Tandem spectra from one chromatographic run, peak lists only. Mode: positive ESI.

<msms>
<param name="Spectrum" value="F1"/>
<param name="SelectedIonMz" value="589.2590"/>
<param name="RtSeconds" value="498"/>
<mass>149.8663 166.0859 210.1885 211.0954 229.1668 312.1182 321.1314 324.1319 335.2872 346.6957 353.2357 365.1649 386.1874 389.3430 390.0536 391.0898 395.9521 419.2224 447.1721 489.2233 501.2551 508.9475 524.8384 541.7629 544.1498 545.3005 547.2443 554.2665 555.3099 571.3106 572.2734 572.3305 580.3448</mass>
<relInt>329 329 397 397 1000 397 329 671 342 384 397 425 329 411 493 603 589 329 329 452 384 561 342 1000 342 740 370 452 411 370 342 425 644</relInt>
</msms>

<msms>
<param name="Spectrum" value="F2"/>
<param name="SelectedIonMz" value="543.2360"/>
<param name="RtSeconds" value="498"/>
<mass>135.1147 137.0938 143.0855 151.0442 167.1093 176.1576 195.1000 207.1007 216.1110 222.1483 257.0995 267.2121 270.9801 275.1729 297.0869 305.1141 315.1588 327.0494 340.1709 340.1839 367.0589 370.1777 398.8497 403.2260 426.2235 431.1470 443.3501 445.1686 457.3679 466.7264 503.3079 505.2557 522.7452 526.3937 527.1991 543.2438</mass>
<relInt>62 72 82 70 62 82 70 62 122 82 77 62 140 62 70 87 80 112 137 72 82 112 287 70 95 70 82 117 110 62 67 62 80 62 70 1000</relInt>
</msms>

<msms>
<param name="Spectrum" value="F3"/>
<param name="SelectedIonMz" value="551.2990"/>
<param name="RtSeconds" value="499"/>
<mass>89.0647 105.0649 105.0701 121.0668 140.0707 191.0768 193.0893 209.1234 222.0766 261.8698 270.2171 280.1918 282.9879 285.0991 303.2144 309.2518 317.6839 331.0875 341.2576 350.2200 353.1925 359.2144 365.3113 375.6834 381.2398 385.1953 393.1700 397.1559 424.2395 428.1652 470.9723 489.3584 504.2256 511.3289 522.2263 530.8300</mass>
<relInt>456 388 931 842 491 789 491 421 368 421 772 719 860 526 544 702 474 404 509 579 1000 386 438 421 526 438 386 789 386 474 421 438 404 877 684 386</relInt>
</msms>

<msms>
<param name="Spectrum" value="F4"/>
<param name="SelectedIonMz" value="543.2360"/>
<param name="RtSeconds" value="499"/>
<mass>141.0196 183.1314 207.0569 225.1503 228.1005 289.1217 296.1155 296.1888 307.6784 313.0757 318.2097 321.1992 322.1693 325.2571 327.1976 334.1085 343.1370 347.1971 361.1615 371.1212 378.1839 397.2224 443.1930 445.1382 458.3057 462.0528 469.1958 475.3318 486.8106 493.2712 497.1092 498.2360 503.2109 503.2360 516.2985 525.4379</mass>
<relInt>242 322 494 310 276 380 494 368 265 287 310 471 391 287 334 586 242 276 276 265 322 345 586 345 345 276 494 345 276 287 380 265 334 1000 253 402</relInt>
</msms>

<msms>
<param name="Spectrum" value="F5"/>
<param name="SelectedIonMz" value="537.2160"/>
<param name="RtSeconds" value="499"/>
<mass>148.9284 149.0173 175.0857 206.1659 237.1056 269.1473 274.2117 308.1797 335.2513 337.2013 338.1842 357.2694 358.2616 360.2115 365.2246 376.2485 407.0613 425.2017 428.7745 438.2044 439.2678 440.2701 440.2837 441.2240 452.3225 456.1876 456.2482 458.2771 466.1586 475.3456 498.0539 501.2681 511.2585 515.7772 520.2852 520.3401</mass>
<relInt>125 125 89 79 73 92 82 131 76 79 76 934 208 85 192 125 122 85 156 79 1000 192 73 85 85 95 73 73 79 125 119 89 119 76 95 217</relInt>
</msms>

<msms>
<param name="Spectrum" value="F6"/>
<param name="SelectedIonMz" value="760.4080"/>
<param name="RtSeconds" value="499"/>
<mass>133.0770 183.0532 213.1455 218.1626 253.1705 254.9939 255.0698 284.1407 333.1559 357.7785 358.7334 378.7047 380.1513 380.1712 426.2582 427.0440 441.2591 451.1520 471.1657 480.0207 500.7229 546.1614 550.1103 558.3353 559.3639 563.1665 566.2875 590.2547 604.4567 624.0201 644.3614 714.3789 715.2208 719.3045 739.8029 760.4150</mass>
<relInt>66 127 84 56 102 53 61 66 74 79 63 69 61 69 66 61 66 53 76 84 107 66 69 102 58 71 117 58 79 66 53 132 69 56 89 1000</relInt>
</msms>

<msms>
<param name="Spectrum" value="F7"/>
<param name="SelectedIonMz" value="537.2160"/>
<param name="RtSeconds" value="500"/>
<mass>95.0884 135.0838 197.1241 225.1207 225.1496 231.1009 238.1561 256.2027 263.0675 357.2562 357.2765 358.2562 367.2496 392.1999 393.2130 395.7121 409.2632 428.3105 439.2622 440.2722 449.1787 452.2388 481.1045 496.1707 496.3839 497.2324 497.2629 497.3228 497.3464 498.2362 502.8101 514.7626 519.2996 520.2347 520.2701 528.7194</mass>
<relInt>188 275 130 140 149 125 328 193 251 820 159 301 207 159 212 130 135 140 1000 405 159 145 198 164 135 187 290 174 174 265 391 130 207 178 193 149</relInt>
</msms>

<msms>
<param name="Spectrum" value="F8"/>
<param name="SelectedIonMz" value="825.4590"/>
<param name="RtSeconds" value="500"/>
<mass>127.0385 133.1141 141.0158 163.0597 163.0679 189.1776 241.1912 297.2579 405.3493 406.3530 423.3641 424.3694 451.3505 452.3462 452.3623 469.3647 469.3895 470.3683 499.2190 554.7159 556.3553 565.5191 581.3570 581.3794 582.3745 599.3827 600.4037 657.4340 700.3350 745.7614 747.4733 780.4092 785.4367 807.2705 809.4418 825.4703</mass>
<relInt>27 43 49 68 62 32 25 35 194 59 1000 416 34 41 41 231 29 99 25 33 48 29 32 37 33 40 28 25 42 31 25 39 25 29 32 73</relInt>
</msms>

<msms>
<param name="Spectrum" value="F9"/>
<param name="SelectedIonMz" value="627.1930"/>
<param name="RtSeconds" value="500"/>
<mass>129.0539 157.0452 157.0569 175.1493 177.1703 178.1716 201.0097 207.0680 215.0946 215.1049 221.1208 225.0786 247.0963 277.0699 278.1344 323.1017 335.1210 339.0793 383.2128 386.7810 395.1234 403.1780 403.2216 413.1188 413.1330 421.0964 451.3433 453.1550 505.2223 505.2385 541.1720 542.1763 552.8680 569.1550 581.4080 627.1951</mass>
<relInt>331 436 108 246 233 128 177 294 1000 219 213 121 311 128 197 108 138 147 475 167 132 115 138 213 111 154 128 154 166 221 295 439 243 144 157 482</relInt>
</msms>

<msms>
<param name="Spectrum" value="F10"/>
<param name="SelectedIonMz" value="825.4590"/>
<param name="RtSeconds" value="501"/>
<mass>141.0197 145.0464 159.0267 163.0592 177.0359 177.0433 179.1558 189.1601 201.1634 203.1782 203.1855 205.1585 215.1816 217.1912 405.3553 406.3571 423.3611 424.3562 424.3730 452.3514 469.3626 469.3738 470.3833 581.3817 581.4133 582.3832 597.5444 599.4059 627.3918 701.0440 702.9469 759.9706 783.2490 783.3907 806.4328 807.1409</mass>
<relInt>86 56 42 114 38 79 37 28 37 31 26 33 50 41 162 29 1000 152 225 35 154 63 38 264 46 90 29 60 46 29 37 28 31 31 49 31</relInt>
</msms>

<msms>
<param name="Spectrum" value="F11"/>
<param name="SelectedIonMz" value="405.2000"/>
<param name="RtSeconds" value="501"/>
<mass>71.0856 93.0746 95.0902 119.0885 121.1025 121.1105 131.0878 133.1048 135.1146 149.1314 159.1173 160.1276 161.1360 164.9314 168.1236 171.1188 173.1316 173.1384 177.0952 189.1650 191.1850 201.1729 203.1472 215.1855 218.1889 247.2216 251.1229 251.1414 280.1150 282.2297 307.2059 319.1387 329.2500 365.2885 387.2158 388.2798</mass>
<relInt>287 296 565 407 913 328 333 1000 416 583 620 565 305 259 296 481 416 380 593 454 352 648 287 305 287 305 611 444 981 259 389 259 287 667 305 416</relInt>
</msms>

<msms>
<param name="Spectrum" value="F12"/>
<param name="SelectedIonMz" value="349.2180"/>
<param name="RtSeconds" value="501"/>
<mass>93.0759 121.0786 127.1113 131.0528 137.0665 149.0725 149.1032 150.1208 177.0910 178.1468 190.1503 195.1167 204.1589 205.1310 205.1455 222.1694 231.0253 233.1615 234.1606 243.1863 249.1060 250.1710 261.1528 275.1753 279.1556 285.2289 291.2084 303.2232 303.2416 303.2570 304.2365 313.2159 331.2414 331.2746 332.2458 349.2190</mass>
<relInt>26 36 27 32 61 216 32 92 46 115 25 54 117 197 155 28 25 55 31 52 46 43 59 31 26 40 26 42 267 224 79 28 1000 65 147 66</relInt>
</msms>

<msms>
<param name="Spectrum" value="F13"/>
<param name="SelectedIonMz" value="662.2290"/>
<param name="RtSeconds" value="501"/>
<mass>137.0647 149.0230 207.0612 215.0889 215.0986 247.0958 265.1082 266.1092 277.0791 335.1115 336.1106 336.1299 355.0931 413.1176 413.1351 414.1310 421.1471 453.1642 471.1640 471.1896 472.1666 541.1686 569.1722 627.2036 628.2023 628.2209</mass>
<relInt>33 39 89 172 132 49 1000 82 23 22 39 35 47 108 45 22 52 29 386 34 112 102 42 279 36 44</relInt>
</msms>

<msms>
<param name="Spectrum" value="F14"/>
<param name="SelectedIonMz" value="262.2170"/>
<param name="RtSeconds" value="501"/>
<mass>77.0478 91.0563 97.0502 105.0721 106.0646 107.0712 107.0792 120.0790 121.0999 127.0794 135.0782 135.1218 149.8102 159.0469 161.0480 173.1496 175.0606 177.1537 178.1187 191.1724 204.1810 215.0852 221.0989 233.1062 233.1149 235.0652 235.1379 244.2061 245.0948 245.2145 246.1302 247.0516 247.0651 247.1226 260.2001 262.2162</mass>
<relInt>437 197 103 150 512 286 108 169 145 113 169 178 108 127 103 253 117 291 117 117 310 160 127 127 131 192 150 117 245 117 188 845 188 197 117 1000</relInt>
</msms>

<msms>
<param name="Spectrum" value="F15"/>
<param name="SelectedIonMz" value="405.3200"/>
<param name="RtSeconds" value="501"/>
<mass>93.0738 109.1066 120.0861 137.1370 159.1198 161.1378 173.1221 177.0717 185.1377 188.0497 203.1794 216.1801 229.2014 241.1557 241.1976 251.1330 255.1594 255.2191 257.1467 258.2365 281.2348 282.2463 285.2120 286.6861 287.1667 295.2440 308.9025 309.0750 314.1843 318.1074 327.1255 345.2051 365.1706 369.7123 387.2475 397.8067</mass>
<relInt>465 333 242 960 909 293 242 253 606 253 414 495 1000 263 242 263 545 435 242 374 273 293 303 384 343 364 283 404 242 242 303 343 677 293 263 313</relInt>
</msms>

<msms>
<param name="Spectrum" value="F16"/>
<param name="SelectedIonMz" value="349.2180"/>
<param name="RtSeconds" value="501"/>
<mass>109.0786 121.0811 125.1022 131.0544 134.0794 145.1048 147.1192 147.1262 149.0746 149.1362 163.0770 173.0720 177.1287 189.0939 204.1608 205.1332 212.1271 221.1690 222.1715 232.1603 243.1080 268.2107 271.2057 275.2256 280.1621 303.2404 303.2640 304.2438 304.2578 305.2578 313.2318 314.2309 331.2375 331.2589 332.2221 332.2450</mass>
<relInt>61 53 88 85 55 135 77 55 172 53 47 44 58 46 79 294 138 100 56 73 43 114 56 58 46 259 101 100 62 56 155 159 1000 71 50 197</relInt>
</msms>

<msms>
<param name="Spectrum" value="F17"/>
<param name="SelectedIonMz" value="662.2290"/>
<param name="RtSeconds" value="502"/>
<mass>129.0601 157.0462 183.1262 189.0414 189.0559 207.0671 215.0886 215.1038 247.0934 265.1082 265.1213 266.1162 273.1458 277.0746 297.0420 389.7926 413.1286 413.1418 421.1474 422.1491 453.1432 471.1693 472.1610 486.1364 497.3992 514.4775 541.1735 542.1812 569.1665 570.1705 581.3044 617.1594 627.2079 628.2004 628.2209 639.9708</mass>
<relInt>22 66 23 21 92 64 211 41 26 1000 190 121 23 32 34 29 86 92 89 31 39 390 103 27 23 24 86 21 69 63 25 26 354 58 43 22</relInt>
</msms>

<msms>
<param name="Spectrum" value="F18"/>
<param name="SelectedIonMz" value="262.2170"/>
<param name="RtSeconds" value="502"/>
<mass>67.0607 79.0601 81.0706 85.0102 93.0706 95.0903 106.0624 106.0717 107.0885 112.0809 120.0844 130.0753 136.9917 161.0993 162.0350 170.0971 175.1392 177.1482 178.0694 181.0683 190.0703 192.1797 203.1854 207.0855 218.0969 220.0758 232.0767 233.1065 235.0488 242.1349 244.1300 245.2338 247.0407 247.0611 247.0697 262.2175</mass>
<relInt>283 329 368 207 199 360 300 527 237 184 337 291 184 567 222 184 191 421 345 406 276 207 268 222 433 207 191 572 544 191 345 306 237 230 191 1000</relInt>
</msms>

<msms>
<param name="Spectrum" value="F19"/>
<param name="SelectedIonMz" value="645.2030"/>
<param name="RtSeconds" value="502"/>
<mass>157.0507 175.0913 189.0593 207.0616 207.0712 215.0878 215.0980 247.0945 265.1071 266.1223 273.1348 277.0713 339.1032 342.1883 355.0881 413.1281 414.1275 419.3140 449.0849 471.1695 472.1749 483.1832 484.1436 499.2851 501.2262 505.2376 522.9426 541.1760 558.2658 568.7263 569.1672 619.1326 627.2076 627.8160 639.9647 645.2071</mass>
<relInt>82 38 156 67 193 161 155 45 1000 216 105 102 49 55 56 75 53 66 38 366 161 97 55 105 38 38 40 61 52 74 107 40 171 48 51 53</relInt>
</msms>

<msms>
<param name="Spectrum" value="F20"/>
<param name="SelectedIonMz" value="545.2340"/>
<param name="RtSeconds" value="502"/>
<mass>83.0884 133.1025 137.0950 173.1394 185.0999 190.0720 206.0921 263.1291 270.1066 274.1243 291.1609 294.1429 303.1230 321.1972 322.1398 322.2206 327.0430 335.2481 356.1486 373.7013 389.2834 393.7467 397.2308 427.2619 449.2143 457.2121 458.3160 460.2244 470.2238 481.1033 488.1791 504.2406 505.2325 505.2758 509.7654 510.2007</mass>
<relInt>255 273 245 418 255 264 300 636 327 218 236 236 355 227 218 218 218 373 491 291 209 255 227 382 264 218 236 227 218 818 245 418 1000 364 227 309</relInt>
</msms>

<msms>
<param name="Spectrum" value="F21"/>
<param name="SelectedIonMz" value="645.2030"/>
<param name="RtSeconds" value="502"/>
<mass>139.0407 157.0504 157.0583 171.0448 207.0646 207.0762 215.0863 216.0879 247.1351 248.1076 265.1072 265.1207 266.1094 266.1244 277.0750 336.1413 355.0765 355.0923 365.1041 384.1592 394.2880 400.8665 413.1261 414.1326 453.1588 471.1545 471.1708 472.1691 487.1797 541.1667 590.3246 627.2087 628.2058 628.2444 628.3622 645.1948</mass>
<relInt>40 114 44 29 127 38 131 38 31 70 1000 144 128 57 43 64 50 82 44 35 59 29 45 47 44 112 67 43 39 75 33 57 79 33 46 49</relInt>
</msms>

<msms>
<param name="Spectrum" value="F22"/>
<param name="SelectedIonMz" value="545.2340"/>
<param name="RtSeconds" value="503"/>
<mass>89.0621 127.0271 133.0866 163.0828 197.0399 223.9702 263.0828 263.1233 268.1131 276.1648 279.1021 293.1617 316.0980 338.1808 340.1516 354.1357 361.2013 377.1514 382.2669 383.8806 399.1825 401.2649 439.2055 446.3241 452.7257 464.1549 481.0753 482.1873 498.2747 504.7416 509.2958 516.7230 527.3011 528.4088 528.7409 545.2399</mass>
<relInt>131 166 137 160 243 131 142 362 196 142 202 160 142 327 142 243 148 148 214 202 148 148 131 172 160 196 267 131 178 142 142 208 148 202 196 1000</relInt>
</msms>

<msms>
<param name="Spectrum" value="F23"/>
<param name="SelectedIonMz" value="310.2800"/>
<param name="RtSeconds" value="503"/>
<mass>81.0729 95.0863 97.1052 109.1042 124.0019 184.2123 210.2169 210.2246 228.2331 229.2337 229.2418 292.2144</mass>
<relInt>29 107 46 32 22 26 51 24 1000 116 65 51</relInt>
</msms>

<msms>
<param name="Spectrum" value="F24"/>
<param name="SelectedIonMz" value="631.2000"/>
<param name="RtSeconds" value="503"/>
<mass>126.0767 131.0694 143.0885 149.0176 207.0625 207.0751 219.2177 265.1070 281.1622 300.2413 327.1626 327.1712 338.1714 347.1769 380.1978 389.2361 400.1805 406.2362 410.2066 414.7369 416.2016 419.3222 424.2104 428.1951 433.2274 443.1967 453.1394 478.4014 552.3283 574.1882 577.3928 586.3198 591.2604 606.9287 614.2450 625.9603</mass>
<relInt>190 321 175 270 321 175 212 1000 241 226 369 860 190 219 270 212 182 401 255 241 314 285 357 190 226 182 299 270 285 219 365 212 182 197 182 357</relInt>
</msms>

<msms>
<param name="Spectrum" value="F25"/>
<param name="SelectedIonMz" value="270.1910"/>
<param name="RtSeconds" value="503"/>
<mass>91.0532 97.0617 117.0731 119.0884 123.0142 123.1166 144.0777 145.1013 158.0922 170.0953 184.1089 184.1160 185.1255 187.0939 194.0901 195.0346 196.1135 198.1266 199.1172 199.1321 199.1435 202.1317 212.1460 213.1534 215.1674 222.1312 224.1114 225.0803 229.1301 229.1610 237.1548 239.0904 252.1778 253.1806 254.1095 254.1217</mass>
<relInt>66 47 53 41 41 52 41 74 47 75 42 88 70 52 46 61 74 123 55 111 156 42 61 80 82 61 46 64 46 42 212 292 1000 193 129 247</relInt>
</msms>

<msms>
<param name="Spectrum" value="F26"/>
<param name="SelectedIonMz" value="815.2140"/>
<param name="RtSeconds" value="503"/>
<mass>281.1726 292.3583 305.1963 363.1194 374.1938 422.9941 485.2721 488.2395 499.9041 520.1230 541.7128 547.2720 547.3389 550.1524 563.2941 575.2280 591.1588 592.1645 600.7562 613.3521 645.8074 646.6035 659.1943 667.2015 678.5504 739.2573 739.4438 769.3570 770.1380 774.5388 775.4641 785.4937 797.3500 799.7875 800.6431 815.2148</mass>
<relInt>19 42 22 36 20 21 21 19 20 33 20 19 22 22 42 26 46 24 23 55 22 23 29 22 22 25 19 21 19 22 21 24 34 25 21 1000</relInt>
</msms>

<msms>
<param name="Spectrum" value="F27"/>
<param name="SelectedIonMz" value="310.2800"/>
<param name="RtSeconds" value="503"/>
<mass>91.0507 93.0678 95.0852 98.1099 106.8879 109.1025 153.0728 211.2190 228.2328 228.2452 229.2291 229.2413 249.1595 270.1895 293.1813</mass>
<relInt>20 37 45 32 26 89 21 57 1000 169 45 60 20 26 21</relInt>
</msms>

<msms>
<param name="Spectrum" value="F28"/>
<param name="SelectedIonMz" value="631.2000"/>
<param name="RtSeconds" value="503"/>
<mass>103.0540 149.0256 173.1344 198.1510 207.0677 213.1342 223.0947 247.0534 259.0925 265.0984 265.1113 265.1241 273.1681 279.1487 327.1092 327.1765 349.2079 353.2721 359.1491 362.3233 367.1117 379.2142 408.1620 421.1635 450.2386 469.1993 470.7607 488.0600 583.3021 584.3436 591.1813 591.3206 595.1506 596.3156 602.3006 613.3959</mass>
<relInt>267 516 329 257 802 698 257 247 247 401 863 257 288 216 257 349 257 247 216 504 1000 226 360 298 216 247 308 216 226 257 216 216 226 247 370 298</relInt>
</msms>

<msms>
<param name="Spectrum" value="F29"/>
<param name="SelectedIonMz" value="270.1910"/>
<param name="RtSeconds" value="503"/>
<mass>68.9967 129.0662 161.0699 161.1455 163.1514 172.1238 173.1015 173.1279 184.1146 187.1597 193.1051 196.0491 196.1380 198.1265 198.1369 199.1370 209.0476 209.1253 210.1324 213.1544 214.1608 222.1257 222.1351 223.1503 228.1003 235.1454 236.1454 237.1519 239.0910 242.1906 252.1757 253.1772 254.1036 254.1149 255.1058 270.1888</mass>
<relInt>88 40 38 38 40 93 75 64 70 91 64 50 48 173 105 423 45 45 46 99 65 79 89 46 53 72 93 64 314 58 1000 113 212 222 65 396</relInt>
</msms>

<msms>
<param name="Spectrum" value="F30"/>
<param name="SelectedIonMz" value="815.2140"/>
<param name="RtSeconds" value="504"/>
<mass>149.0267 151.8441 157.0458 162.9178 236.0602 265.1028 318.2177 385.0981 409.1590 426.0829 437.2025 447.1404 450.7134 453.1037 456.2528 486.9081 507.6017 517.6740 591.1302 660.1605 667.9507 669.2899 673.2581 694.2783 695.6412 736.8111 747.3585 766.0747 770.2419 774.2694 775.4359 783.9454 792.4357 797.3690 799.2786 815.2173</mass>
<relInt>60 25 18 18 18 38 18 23 22 18 26 20 23 21 18 33 27 119 27 21 18 27 18 19 19 31 19 20 20 21 23 32 47 23 22 1000</relInt>
</msms>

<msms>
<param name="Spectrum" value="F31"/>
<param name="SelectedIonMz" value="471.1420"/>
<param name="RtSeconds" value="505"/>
<mass>93.0415 132.0953 132.9885 143.0552 143.1060 149.0238 161.0826 166.0501 173.1053 189.0468 189.0562 193.0886 207.0630 207.0806 246.0872 247.0797 247.1069 259.1741 275.1181 297.0408 321.2350 321.2854 322.0964 327.1363 337.0763 339.1065 341.2757 349.1085 349.1365 355.0619 355.0828 389.2880 414.1432 430.1563 430.1953 431.1831</mass>
<relInt>82 96 93 108 93 810 73 157 198 135 722 111 231 108 73 119 122 76 76 1000 76 151 157 82 76 76 82 163 167 151 766 108 242 137 648 250</relInt>
</msms>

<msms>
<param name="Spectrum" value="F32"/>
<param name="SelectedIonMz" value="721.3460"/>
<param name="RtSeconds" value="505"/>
<mass>224.9062 225.1100 269.1871 273.0870 281.0793 319.1437 337.0630 343.1256 379.0537 396.2650 399.1466 401.1805 408.2668 428.3347 429.1850 492.2379 521.2534 525.2366 537.0714 538.2006 540.1090 563.2660 569.2837 573.1697 617.1014 623.5225 626.9684 638.9601 675.1448 675.2419 676.1539 677.1307 678.3768 684.9016 685.3295 695.4133</mass>
<relInt>98 98 98 98 98 137 255 93 98 147 201 113 127 113 333 142 98 103 118 108 98 123 132 103 181 162 118 152 1000 191 784 132 221 118 103 137</relInt>
</msms>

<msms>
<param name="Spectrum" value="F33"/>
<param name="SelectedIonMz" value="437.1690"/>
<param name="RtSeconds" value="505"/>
<mass>71.0475 105.0724 135.0703 149.0249 156.1026 161.1453 175.1448 177.0811 187.1465 207.1355 216.1390 217.9915 246.1435 249.1812 253.1539 255.0658 270.0563 271.2412 283.7386 319.2341 328.9517 350.1574 351.1580 355.0837 355.1414 375.2580 375.3029 377.2629 390.2183 391.3179 397.1537 397.1808 413.2240 419.3328 428.9712 437.1662</mass>
<relInt>380 465 380 1000 366 817 338 296 394 338 394 380 775 422 493 549 310 775 310 422 352 408 310 352 919 521 338 535 592 380 648 338 563 704 352 748</relInt>
</msms>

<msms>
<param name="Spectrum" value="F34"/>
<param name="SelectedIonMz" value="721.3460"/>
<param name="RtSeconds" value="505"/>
<mass>141.0142 165.0947 207.0615 229.0491 262.1807 265.1159 352.9944 383.2158 391.0807 397.0320 399.2365 418.0033 433.2647 440.1390 460.7218 482.3626 501.3434 503.1276 521.2687 529.2001 532.2645 549.7485 559.3000 617.0677 617.0969 619.4230 631.7075 635.3740 642.2383 647.2462 675.1412 676.1528 679.3802 703.4904 705.3890 707.8970</mass>
<relInt>87 87 122 118 161 83 95 91 91 201 83 83 118 142 130 130 165 102 95 87 106 118 161 95 91 118 98 98 110 87 1000 287 106 95 95 87</relInt>
</msms>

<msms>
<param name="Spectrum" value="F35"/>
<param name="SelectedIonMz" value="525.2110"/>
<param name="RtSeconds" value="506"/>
<mass>107.0905 110.0908 114.0990 121.1014 130.0607 146.0571 149.0266 165.1218 207.0570 235.0936 252.0731 253.1854 267.1498 279.1708 285.1706 289.1378 291.2249 295.2303 330.2290 347.2296 351.1575 365.1281 369.2041 380.1692 385.2318 389.2479 398.2122 406.1700 409.1793 413.2867 427.1722 428.3918 462.3405 463.3101 464.2430 485.2495</mass>
<relInt>484 532 613 403 984 387 403 694 387 549 468 662 419 581 532 387 419 419 387 419 435 387 403 403 468 403 887 403 403 403 1000 823 532 484 564 435</relInt>
</msms>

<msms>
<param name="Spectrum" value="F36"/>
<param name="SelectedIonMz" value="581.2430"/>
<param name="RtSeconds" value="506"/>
<mass>117.0876 121.1037 132.0336 178.1295 204.9845 205.9549 211.0912 231.1081 240.1995 243.1112 251.1469 293.1678 328.1236 331.1505 343.1352 344.1432 364.2422 373.2304 392.1449 401.2827 402.2317 402.2934 468.1523 483.2645 483.2920 484.2960 499.2890 501.2870 501.3113 502.3017 508.1737 517.2854 538.3066 549.3047 564.2145 572.3769</mass>
<relInt>40 43 45 109 81 48 36 45 61 38 40 54 36 74 48 38 43 59 50 455 45 42 107 71 1000 74 42 71 83 42 47 93 86 144 43 40</relInt>
</msms>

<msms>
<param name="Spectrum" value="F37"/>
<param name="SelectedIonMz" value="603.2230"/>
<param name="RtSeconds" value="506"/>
<mass>100.1156 129.0405 153.0995 166.1505 186.0797 209.1267 265.1766 269.1379 279.1325 304.1642 322.2394 330.2012 335.2299 338.1704 351.1884 385.0800 385.2037 413.2063 421.3174 423.2755 429.2236 450.2655 457.1046 459.3122 462.1781 499.2956 503.2910 510.0308 521.1522 528.2340 537.7240 551.4200 559.2540 562.2455 577.3132 583.5958</mass>
<relInt>112 79 132 82 125 115 82 79 102 174 112 82 79 99 92 79 174 125 141 82 92 99 122 89 95 86 89 280 79 79 138 138 1000 95 89 132</relInt>
</msms>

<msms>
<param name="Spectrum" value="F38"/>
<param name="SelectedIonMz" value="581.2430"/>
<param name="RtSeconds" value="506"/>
<mass>91.0523 124.0742 165.0965 183.0609 253.1062 258.1137 268.0405 274.1803 312.2725 337.3050 343.0997 344.1467 370.3409 375.1761 387.2227 397.1447 401.2537 401.2806 401.2980 402.2897 438.7186 441.1167 461.2796 483.2953 484.2907 488.2594 501.2972 504.1731 521.2582 537.3635 541.1760 541.2400 561.7927 565.4503 566.8033 581.2453</mass>
<relInt>57 63 61 50 57 52 59 63 73 71 193 52 54 48 52 57 59 224 496 156 80 65 59 1000 121 52 135 50 48 88 105 140 50 57 63 135</relInt>
</msms>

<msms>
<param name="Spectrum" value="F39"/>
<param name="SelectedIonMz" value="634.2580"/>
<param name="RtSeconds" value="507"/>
<mass>102.1279 147.0798 177.0603 207.0729 219.1783 223.0634 248.1104 256.8747 265.1217 279.1099 279.1448 327.1593 330.0669 333.0774 370.1020 370.1600 404.2176 425.0558 430.1230 432.3134 435.2266 533.2958 540.3095 541.6085 555.1801 575.2368 583.2078 589.4095 593.2424 593.2656 593.2943 594.2616 600.3668 603.3090 617.3688 618.2535</mass>
<relInt>152 115 189 267 120 161 258 248 207 124 129 129 120 170 134 152 198 1000 216 124 322 175 138 152 170 267 124 216 971 314 134 345 290 143 138 189</relInt>
</msms>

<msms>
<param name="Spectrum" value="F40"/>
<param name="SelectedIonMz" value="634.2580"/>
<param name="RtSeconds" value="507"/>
<mass>149.0231 157.0530 164.1084 200.0772 204.1492 211.1494 219.0936 223.0599 256.8722 265.1422 272.2087 320.1765 329.1094 344.0876 372.1525 378.1952 385.2290 395.2151 425.0551 425.0653 449.1375 453.1642 457.1203 462.1593 464.1922 476.3033 516.2070 534.2105 572.3856 574.2431 578.1754 589.4089 593.2435 594.2411 620.3541 634.2517</mass>
<relInt>85 110 89 98 252 102 89 114 195 89 122 114 146 85 98 85 110 98 307 684 89 89 114 93 85 118 89 175 98 118 110 98 1000 191 106 203</relInt>
</msms>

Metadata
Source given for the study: cover crops
Preparation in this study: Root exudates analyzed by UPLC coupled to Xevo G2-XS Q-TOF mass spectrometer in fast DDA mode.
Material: root exudate
Dataset: CoverCrop RootExudates LCMS/MS DDA
Keywords: cover crops
Repository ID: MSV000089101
